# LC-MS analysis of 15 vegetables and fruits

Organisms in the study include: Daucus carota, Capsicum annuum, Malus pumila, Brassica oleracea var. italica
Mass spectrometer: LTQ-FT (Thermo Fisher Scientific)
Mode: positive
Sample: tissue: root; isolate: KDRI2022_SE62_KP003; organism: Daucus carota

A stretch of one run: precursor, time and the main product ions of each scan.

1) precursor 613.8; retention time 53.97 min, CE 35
#Mass,int
275.1,0.25
276.2,0.16
279.3,0.16
370.0,0.15
385.0,0.40
453.8,0.15
456.3,0.15
467.0,1.00
484.4,0.18
499.6,0.19
547.2,0.15
550.5,0.17
567.3,0.29
569.7,0.41
570.5,0.19
594.9,0.41
596.0,0.61
604.3,0.18

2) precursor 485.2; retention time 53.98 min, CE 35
#Mass,int
289.3,0.01
317.1,1.00
318.2,0.02
320.6,0.02
335.3,0.01
337.0,0.01
343.1,0.01
449.2,0.01
465.2,0.02
466.5,0.04
467.3,0.14
468.5,0.01

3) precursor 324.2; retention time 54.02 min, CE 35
#Mass,int
212.1,0.03
268.1,1.00
306.1,0.01

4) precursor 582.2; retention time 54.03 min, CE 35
#Mass,int
179.1,0.14
257.1,0.27
274.1,0.12
291.2,0.04
303.3,0.05
308.1,1.00
357.6,0.05
417.2,0.04
425.8,0.05
435.2,0.23
443.5,0.07
453.1,0.14
465.9,0.05
471.2,0.10
501.3,0.04
546.2,0.26
559.1,0.04
564.0,0.99

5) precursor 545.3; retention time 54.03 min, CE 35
#Mass,int
241.3,0.05
251.2,0.03
277.2,0.58
295.1,0.05
309.2,0.07
311.2,0.03
328.1,0.02
370.0,0.05
380.2,0.02
381.2,0.16
398.3,0.29
399.1,0.14
416.2,1.00
482.0,0.03
509.4,0.04
515.5,0.02
527.2,0.26
528.2,0.04

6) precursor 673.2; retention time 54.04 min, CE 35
#Mass,int
264.4,0.23
271.3,0.13
354.7,0.16
355.9,0.11
379.3,0.15
409.4,0.16
457.1,0.14
501.2,0.10
511.3,0.19
556.3,0.25
587.0,0.20
630.2,0.17
635.7,0.29
637.6,0.09
646.6,0.16
647.9,0.10
653.2,0.19
655.0,1.00

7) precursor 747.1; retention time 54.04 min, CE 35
#Mass,int
411.3,0.16
420.8,0.23
470.2,0.51
566.2,0.24
593.6,0.21
608.2,0.17
645.4,0.24
666.5,0.27
668.1,0.53
669.5,0.14
671.2,0.12
692.1,0.11
700.7,1.00
701.6,0.16
711.5,0.21
715.1,0.37
728.1,0.47
728.8,0.36

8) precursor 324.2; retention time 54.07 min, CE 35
#Mass,int
212.1,0.04
268.1,1.00
306.0,0.02

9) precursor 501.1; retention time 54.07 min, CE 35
#Mass,int
163.0,0.02
246.8,0.01
294.2,0.02
296.4,0.02
303.0,0.03
308.0,0.02
314.2,0.02
320.9,0.06
324.9,0.03
338.9,0.05
362.3,0.01
415.4,0.02
455.3,0.04
457.3,1.00
473.1,0.02
482.1,0.04
483.2,0.15
501.0,0.02

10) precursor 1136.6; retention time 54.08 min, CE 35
#Mass,int
606.2,0.20
863.9,1.00
998.3,0.11
1099.7,0.34
1106.3,0.26

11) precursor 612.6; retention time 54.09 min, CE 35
#Mass,int
253.0,0.35
278.2,0.28
333.1,0.66
355.1,0.55
372.8,0.36
489.5,0.40
493.0,0.42
496.6,0.47
519.2,0.35
520.4,0.33
548.9,0.38
551.0,1.00
568.4,0.40
582.3,0.34
594.3,0.94
595.0,0.56
596.9,0.28
612.5,0.69

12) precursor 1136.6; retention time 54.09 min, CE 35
#Mass,int
1041.0,0.79
1098.6,1.00
1117.1,0.45
